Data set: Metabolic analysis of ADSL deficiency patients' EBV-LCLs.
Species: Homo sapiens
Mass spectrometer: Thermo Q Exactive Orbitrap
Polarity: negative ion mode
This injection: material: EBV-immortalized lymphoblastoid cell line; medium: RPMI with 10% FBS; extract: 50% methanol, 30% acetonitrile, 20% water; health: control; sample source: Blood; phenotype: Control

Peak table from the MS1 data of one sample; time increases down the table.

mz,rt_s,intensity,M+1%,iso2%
116.960,633,7.2e4,-,-
233.067,633,7.0e4,-,-
307.167,633,6.9e4,-,-
262.145,633,6.8e4,-,-
140.072,634,5.0e5,-,-
125.900,634,4.3e5,-,-
350.041,634,3.8e5,-,-
99.045,634,3.4e5,-,-
164.035,634,3.4e5,-,-
199.007,634,2.3e5,-,-
72.009,634,2.2e5,-,-
201.077,634,2.1e5,-,-
193.072,634,1.9e5,-,-
215.093,634,1.9e5,-,-
242.104,634,1.8e5,-,-
189.077,634,1.5e5,-,-
244.119,634,1.2e5,-,-
176.056,634,1.2e5,-,-
199.061,634,1.1e5,-,-
216.088,634,1.0e5,-,-
217.072,634,1.0e5,-,-
203.093,634,9.3e4,-,-
195.906,635,8.6e5,-,-
73.030,635,5.5e5,-,-
188.093,635,5.3e5,-,-
285.113,635,5.2e5,-,-
131.035,635,3.1e5,-,-
117.929,635,2.5e5,-,-
187.061,635,2.1e5,-,-
517.165,635,2.1e5,-,-
306.026,635,2.1e5,-,-
229.072,635,2.1e5,-,-
191.056,635,2.0e5,-,-
174.077,635,2.0e5,-,-
209.013,635,1.9e5,-,-
331.073,635,1.8e5,-,-
366.991,635,1.6e5,-,-
158.046,635,1.4e5,-,-
260.024,635,1.4e5,-,-
177.040,635,1.3e5,-,-
